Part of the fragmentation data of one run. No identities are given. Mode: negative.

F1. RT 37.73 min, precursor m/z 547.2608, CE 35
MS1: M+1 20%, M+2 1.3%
[209.0210, 7] [353.2220, 3] [371.1400, 6] [385.2065, 11] [401.2538, 4] [415.1766, 9] [418.2518, 4] [457.1319, 17] [459.3065, 4] [461.1849, 3] [487.0410, 7] [501.1633, 100] [502.0911, 5] [503.4493, 7] [529.2274, 28]

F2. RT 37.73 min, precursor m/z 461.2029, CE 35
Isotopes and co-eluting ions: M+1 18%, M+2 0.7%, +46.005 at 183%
[143.0169, 4] [148.8378, 9] [191.0703, 15] [192.0958, 4] [232.9897, 35] [234.0717, 19] [293.0383, 100] [294.1427, 60] [367.1917, 4] [443.1974, 4] [444.2135, 14]

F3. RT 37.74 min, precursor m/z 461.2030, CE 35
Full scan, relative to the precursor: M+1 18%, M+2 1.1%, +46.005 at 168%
[149.0733, 8] [160.9524, 6] [191.0831, 11] [233.0978, 33] [293.0999, 100] [329.0206, 3] [443.2540, 14]

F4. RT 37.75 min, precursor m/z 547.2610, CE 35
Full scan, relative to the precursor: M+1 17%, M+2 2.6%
[371.3183, 4] [384.9705, 7] [427.3089, 4] [457.0994, 14] [487.1561, 6] [501.2379, 100] [503.2164, 8] [529.2372, 10]

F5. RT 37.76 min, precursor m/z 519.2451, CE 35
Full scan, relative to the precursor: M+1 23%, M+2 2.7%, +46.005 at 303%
[148.8954, 5] [160.8176, 36] [173.1366, 5] [175.1630, 6] [179.1242, 6] [189.2340, 12] [190.9975, 21] [193.0740, 19] [207.1069, 25] [214.9366, 4] [225.1407, 23] [233.1033, 100] [235.1059, 5] [293.1218, 100] [314.2244, 6] [315.2280, 5] [343.2228, 60] [355.1610, 4] [356.2281, 8] [357.2368, 31] [365.2065, 10] [369.1336, 12] [387.1797, 97] [429.2341, 12] [459.3868, 5] [475.4010, 8] [490.1085, 5] [501.3018, 79]

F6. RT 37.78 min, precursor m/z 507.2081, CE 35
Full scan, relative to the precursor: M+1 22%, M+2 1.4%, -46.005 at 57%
[214.0789, 27] [293.2260, 3] [376.1399, 56] [461.6702, 12] [462.3658, 100] [490.2912, 6]

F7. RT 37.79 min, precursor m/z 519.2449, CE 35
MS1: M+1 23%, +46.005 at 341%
[160.9664, 25] [173.0684, 4] [175.0705, 5] [178.9879, 11] [189.2216, 7] [191.0674, 23] [193.1142, 19] [207.1755, 17] [215.0804, 4] [225.2705, 22] [233.0264, 100] [235.2426, 8] [293.1571, 88] [311.0660, 6] [314.1432, 5] [343.2479, 72] [356.2529, 5] [357.1904, 20] [365.2563, 12] [387.2283, 88] [401.1093, 10] [429.3528, 5] [457.3089, 8] [459.2053, 6] [473.1998, 15] [475.1896, 10] [483.2497, 6] [501.2225, 81]

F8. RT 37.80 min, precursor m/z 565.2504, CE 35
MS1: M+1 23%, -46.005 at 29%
[190.9442, 3] [389.3228, 5] [390.3880, 4] [402.2555, 4] [403.1388, 10] [404.1029, 10] [415.3531, 6] [433.1841, 7] [434.1593, 16] [437.1990, 3] [479.1205, 3] [519.2236, 12] [520.2046, 100] [521.1607, 5] [522.1942, 18] [529.2769, 8] [547.2424, 48] [548.3253, 33]

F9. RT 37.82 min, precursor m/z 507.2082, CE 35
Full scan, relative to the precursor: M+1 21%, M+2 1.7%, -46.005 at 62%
[214.1551, 6] [376.1276, 10] [461.3824, 17] [462.2885, 100]

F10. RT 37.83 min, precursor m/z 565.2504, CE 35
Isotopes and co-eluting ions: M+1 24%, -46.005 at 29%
[331.1426, 5] [386.1180, 5] [390.4719, 5] [404.4157, 4] [415.3784, 3] [433.3271, 5] [434.2175, 17] [445.4403, 4] [446.1864, 5] [459.4963, 6] [488.2881, 3] [506.2233, 4] [520.2469, 100] [522.2571, 27] [529.2391, 20] [530.1430, 15] [547.1887, 35] [548.3547, 42]

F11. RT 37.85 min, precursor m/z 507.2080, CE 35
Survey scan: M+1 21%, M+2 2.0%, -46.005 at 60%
[214.0789, 13] [376.1866, 20] [461.1834, 12] [462.2688, 100]

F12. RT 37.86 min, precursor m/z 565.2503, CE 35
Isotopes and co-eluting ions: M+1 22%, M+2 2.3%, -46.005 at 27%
[295.2566, 3] [359.0218, 4] [388.9717, 12] [390.1963, 6] [404.2328, 7] [433.2352, 14] [434.3577, 20] [437.1822, 4] [444.2174, 3] [458.3355, 5] [519.7960, 21] [520.4393, 100] [522.1545, 16] [529.2015, 26] [530.2922, 15] [547.2903, 50] [548.2795, 58]

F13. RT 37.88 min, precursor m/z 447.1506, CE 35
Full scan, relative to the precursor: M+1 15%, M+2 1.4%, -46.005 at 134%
[401.1710, 100]

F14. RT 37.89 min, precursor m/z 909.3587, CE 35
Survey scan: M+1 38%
[453.1122, 41] [461.1146, 42] [467.5105, 24] [497.2064, 36] [525.0939, 80] [621.1736, 45] [669.5170, 24] [692.9735, 59] [777.3900, 50] [787.6619, 42] [821.3671, 100] [849.4068, 72] [860.8307, 90] [865.2882, 74] [873.4249, 65] [892.4780, 99]

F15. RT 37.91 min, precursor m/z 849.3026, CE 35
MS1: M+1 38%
[301.3610, 13] [357.2415, 11] [446.2020, 12] [447.0227, 19] [459.1052, 18] [459.7219, 19] [461.2688, 13] [463.1584, 10] [491.1713, 20] [493.3972, 10] [508.4318, 12] [581.1306, 25] [623.2020, 11] [626.1734, 12] [675.3481, 13] [684.5324, 14] [687.1766, 25] [697.1061, 15] [701.1378, 16] [721.5944, 11] [727.1365, 39] [743.6319, 12] [751.2921, 17] [753.4012, 11] [787.3519, 10] [805.3263, 40] [829.2247, 100] [831.1404, 14]

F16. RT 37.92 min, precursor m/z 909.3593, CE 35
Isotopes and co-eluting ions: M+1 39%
[311.0339, 11] [443.3333, 91] [465.3575, 28] [507.7138, 79] [535.2476, 16] [538.9932, 38] [543.4240, 40] [579.3190, 39] [637.3947, 22] [697.4799, 39] [761.1192, 16] [777.0773, 24] [793.1642, 22] [820.9930, 35] [829.4545, 87] [873.3550, 84] [888.9257, 14] [891.2996, 100]

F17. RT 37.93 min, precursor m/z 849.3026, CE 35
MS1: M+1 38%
[509.0611, 20] [568.3578, 91] [598.3549, 54] [601.6006, 87] [639.4627, 33] [674.2518, 60] [686.0613, 28] [714.3582, 23] [716.9636, 38] [718.4319, 22] [730.1019, 66] [733.5112, 15] [748.4518, 16] [750.2584, 15] [758.6185, 16] [766.1260, 40] [772.4557, 30] [787.6608, 45] [797.9924, 38] [806.2103, 100] [814.3868, 67] [830.1638, 76] [832.2590, 97]

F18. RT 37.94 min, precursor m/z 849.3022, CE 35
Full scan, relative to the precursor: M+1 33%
[309.0203, 6] [355.4338, 6] [357.4295, 7] [371.0603, 6] [373.0231, 10] [381.3084, 9] [412.7693, 6] [417.4089, 8] [445.7299, 13] [493.1232, 9] [579.0740, 17] [586.3880, 7] [629.5269, 14] [651.2642, 8] [655.5524, 6] [659.5864, 11] [673.7747, 6] [677.7203, 15] [687.0615, 22] [717.5001, 12] [718.5336, 7] [733.5640, 7] [771.0344, 9] [803.3917, 5] [805.2321, 46] [820.4494, 5] [829.2820, 100] [831.4672, 14]

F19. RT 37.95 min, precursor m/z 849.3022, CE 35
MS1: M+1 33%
[384.1897, 31] [406.4530, 53] [445.8500, 39] [448.1119, 21] [486.5089, 16] [514.3600, 61] [558.0687, 62] [562.1455, 55] [579.4606, 14] [653.4156, 13] [673.4120, 21] [674.3209, 41] [718.2347, 59] [742.3058, 20] [759.6616, 28] [772.1085, 34] [788.6401, 28] [805.6885, 28] [806.4500, 58] [830.2780, 31] [832.0449, 100] [834.3721, 75]

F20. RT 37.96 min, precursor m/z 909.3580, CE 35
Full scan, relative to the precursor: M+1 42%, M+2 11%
[446.8823, 21] [485.1913, 90] [517.3297, 11] [525.2935, 11] [577.3587, 58] [591.5092, 19] [615.4418, 18] [711.0370, 33] [777.4532, 30] [847.4644, 56] [849.4233, 32] [873.3126, 15] [891.3846, 100]

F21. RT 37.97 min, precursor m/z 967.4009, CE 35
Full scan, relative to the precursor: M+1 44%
[309.3748, 28] [517.3968, 38] [548.3057, 15] [748.2403, 21] [786.9707, 38] [791.7192, 31] [805.3126, 17] [835.6263, 51] [841.4592, 62] [948.7527, 34] [949.5706, 100]

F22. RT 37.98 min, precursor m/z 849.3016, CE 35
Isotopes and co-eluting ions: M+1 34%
[383.2807, 18] [402.2654, 53] [446.1922, 16] [464.2449, 23] [484.8165, 41] [509.3459, 26] [512.9986, 18] [514.5134, 22] [543.4703, 35] [549.5318, 30] [561.2049, 17] [583.3214, 39] [585.1700, 73] [687.4316, 50] [696.7862, 41] [701.1353, 18] [715.7844, 48] [717.2333, 73] [718.3079, 16] [725.6461, 25] [733.3543, 51] [741.3206, 100] [795.5834, 27] [800.6226, 20] [805.3517, 98] [813.4160, 20] [829.1993, 96] [831.2611, 74]

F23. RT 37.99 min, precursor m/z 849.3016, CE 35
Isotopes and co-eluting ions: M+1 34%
[310.0558, 5] [377.2224, 4] [400.9193, 9] [431.2795, 4] [447.0511, 4] [466.0891, 9] [482.0883, 15] [618.0959, 9] [652.4877, 16] [670.2260, 22] [702.2015, 5] [705.8076, 9] [718.1605, 13] [728.2176, 5] [744.0223, 6] [748.1284, 9] [759.3749, 14] [797.8039, 9] [801.8607, 9] [806.5876, 42] [814.2531, 5] [830.3237, 100] [832.1799, 26]

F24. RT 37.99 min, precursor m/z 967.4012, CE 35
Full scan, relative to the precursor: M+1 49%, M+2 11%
[337.3360, 40] [581.3657, 12] [715.2220, 22] [793.1996, 15] [834.9935, 17] [949.4315, 100]

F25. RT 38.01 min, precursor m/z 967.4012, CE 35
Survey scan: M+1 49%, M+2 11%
[565.3939, 41] [613.1536, 31] [638.3563, 29] [749.3295, 29] [790.4942, 100] [793.5160, 20] [821.0883, 20] [844.5703, 27] [846.0966, 31] [878.2770, 29]

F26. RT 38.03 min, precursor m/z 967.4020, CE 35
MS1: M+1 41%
[791.4394, 25] [804.7479, 95] [835.2816, 100] [847.3116, 45] [947.2608, 32]

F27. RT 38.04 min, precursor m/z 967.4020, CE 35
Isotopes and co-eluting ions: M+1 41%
[387.3970, 62] [479.2017, 100] [725.4863, 36] [875.5756, 21] [938.4620, 46]

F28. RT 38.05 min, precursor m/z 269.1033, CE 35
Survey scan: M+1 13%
[100.9663, 11] [112.9287, 13] [143.0280, 7] [149.0380, 6] [150.1289, 3] [159.0018, 11] [161.0228, 100] [181.0571, 4] [201.0197, 4] [225.1590, 26] [227.1096, 10]

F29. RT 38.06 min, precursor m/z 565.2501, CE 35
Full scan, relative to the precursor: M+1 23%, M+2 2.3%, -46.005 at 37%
[519.2983, 100]

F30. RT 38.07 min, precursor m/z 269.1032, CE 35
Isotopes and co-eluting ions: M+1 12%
[85.1221, 3] [89.0461, 3] [97.0468, 6] [98.9588, 8] [100.9875, 8] [113.0850, 18] [124.9491, 4] [143.0537, 5] [148.9895, 5] [151.0682, 7] [159.0391, 8] [161.1208, 100] [181.0472, 5] [183.2208, 6] [201.1953, 15] [225.0347, 26] [226.1871, 3] [227.0580, 3]

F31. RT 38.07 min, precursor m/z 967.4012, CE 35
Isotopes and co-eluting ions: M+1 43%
[571.9615, 17] [818.0428, 20] [820.2789, 28] [835.8286, 44] [836.7018, 100] [850.0153, 36] [878.2925, 45] [925.4538, 16]

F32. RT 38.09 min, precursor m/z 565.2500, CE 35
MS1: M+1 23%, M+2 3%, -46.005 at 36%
[519.2587, 100]

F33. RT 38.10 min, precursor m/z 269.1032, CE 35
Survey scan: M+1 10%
[100.9531, 21] [113.0323, 9] [142.9340, 5] [149.0842, 7] [158.8999, 9] [160.9513, 100] [225.1440, 16] [225.8842, 3] [227.0908, 3] [241.1885, 3]

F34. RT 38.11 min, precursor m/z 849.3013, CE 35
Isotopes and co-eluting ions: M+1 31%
[299.3399, 84] [355.0634, 25] [405.2095, 58] [447.4042, 21] [460.3227, 17] [484.3980, 72] [485.0467, 23] [487.2253, 40] [489.1470, 37] [495.0883, 25] [505.1698, 31] [509.1501, 48] [509.9606, 80] [513.0677, 52] [514.9785, 85] [545.1757, 19] [563.2733, 37] [575.0347, 75] [589.1928, 29] [631.2827, 54] [672.9818, 29] [720.3116, 50] [728.9179, 27] [765.3803, 83] [791.0917, 23] [807.6278, 31] [815.4161, 64] [833.5223, 100]

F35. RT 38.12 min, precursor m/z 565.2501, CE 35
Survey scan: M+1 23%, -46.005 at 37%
[519.2069, 100]

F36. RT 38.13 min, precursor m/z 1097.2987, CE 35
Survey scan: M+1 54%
[487.1597, 82] [662.9853, 100]

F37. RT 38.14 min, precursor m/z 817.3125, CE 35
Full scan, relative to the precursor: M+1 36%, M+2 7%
[317.0387, 8] [328.2576, 4] [355.1756, 100] [371.1768, 23] [400.6918, 11] [401.3256, 32] [414.1749, 6] [415.2091, 4] [461.2700, 29] [509.8855, 4] [537.4369, 6] [640.1618, 9] [640.9509, 4] [650.8515, 3] [683.7061, 4] [685.2997, 11] [695.4559, 6] [697.2263, 14] [722.9191, 5] [729.2995, 6] [755.1584, 6] [772.4898, 28] [773.1065, 60] [773.7211, 5] [781.2814, 5] [795.3217, 3] [798.6307, 7]

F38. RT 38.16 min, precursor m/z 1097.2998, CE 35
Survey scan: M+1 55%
[855.4709, 91] [1011.5402, 100]

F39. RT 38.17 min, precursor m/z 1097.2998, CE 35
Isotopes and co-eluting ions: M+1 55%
[544.2538, 100] [564.2933, 46] [761.6302, 15] [922.2581, 11] [1010.2673, 17] [1053.2258, 12] [1054.6813, 34]

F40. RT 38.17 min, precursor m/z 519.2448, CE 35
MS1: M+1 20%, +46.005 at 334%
[148.9816, 4] [153.0968, 5] [160.9853, 28] [175.0801, 5] [179.0572, 4] [191.0522, 20] [199.0568, 4] [205.2020, 4] [207.1103, 6] [225.1749, 64] [232.9872, 100] [293.0428, 90] [294.2063, 5] [342.1200, 6] [343.1837, 33] [357.1089, 6] [365.3094, 6] [386.2585, 7] [387.2906, 66] [401.2528, 13] [473.2410, 3] [474.2521, 7] [475.3425, 8] [500.3950, 4] [501.3593, 16]

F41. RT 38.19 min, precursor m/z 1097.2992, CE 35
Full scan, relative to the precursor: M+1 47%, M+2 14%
[667.2112, 90] [979.2107, 68] [1053.1506, 100]

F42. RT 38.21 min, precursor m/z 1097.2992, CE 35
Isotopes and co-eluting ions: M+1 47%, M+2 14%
[429.2041, 12] [620.3550, 52] [634.2614, 100] [947.9083, 23] [966.0077, 28] [1011.4417, 31] [1052.3293, 19] [1054.3130, 34] [1080.2273, 19]

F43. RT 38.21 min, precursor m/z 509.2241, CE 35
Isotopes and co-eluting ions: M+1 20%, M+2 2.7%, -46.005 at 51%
[463.2487, 100]

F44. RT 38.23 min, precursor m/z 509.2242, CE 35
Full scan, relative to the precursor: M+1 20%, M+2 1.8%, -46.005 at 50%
[463.2414, 100]

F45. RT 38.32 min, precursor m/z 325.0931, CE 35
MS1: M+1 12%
[100.8825, 21] [112.9929, 15] [119.0579, 51] [142.9959, 5] [159.0122, 12] [160.9780, 100] [163.0536, 21]

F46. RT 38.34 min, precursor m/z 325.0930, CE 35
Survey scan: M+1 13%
[97.0097, 3] [100.9798, 16] [112.9965, 16] [118.9735, 42] [143.0131, 5] [158.9748, 10] [160.9599, 100] [162.9844, 18]

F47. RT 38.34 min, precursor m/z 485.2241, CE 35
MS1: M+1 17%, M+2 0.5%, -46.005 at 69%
[379.3576, 3] [439.3216, 100]

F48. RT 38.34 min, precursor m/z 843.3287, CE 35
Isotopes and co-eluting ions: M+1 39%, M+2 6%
[325.1456, 100] [516.1647, 5] [517.2305, 26] [549.4566, 4] [663.3308, 3] [667.3646, 4] [681.1412, 6] [825.3181, 9]

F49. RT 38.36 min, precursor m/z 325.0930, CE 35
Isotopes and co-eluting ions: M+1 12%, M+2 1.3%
[100.9719, 15] [113.0006, 15] [119.0154, 53] [142.9952, 4] [159.0092, 10] [160.9274, 100] [163.0409, 16]

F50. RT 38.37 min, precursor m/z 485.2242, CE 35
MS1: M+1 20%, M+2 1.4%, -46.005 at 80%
[439.2845, 100]

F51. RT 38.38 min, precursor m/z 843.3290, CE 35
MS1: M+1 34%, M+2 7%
[325.1326, 100] [516.1206, 6] [517.3030, 15] [667.3842, 4] [680.2805, 7] [681.2552, 3] [825.1925, 7]

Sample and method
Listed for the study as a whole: Petroselinum crispum, blank sample
Instrument: LTQ-FT (Thermo Fisher Scientific)
Sample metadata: cultivar: Paramount; tissue: shoot; treatment: greenhouse grown, 15N labeled
Study: LC-MS analysis of parsley
Accession: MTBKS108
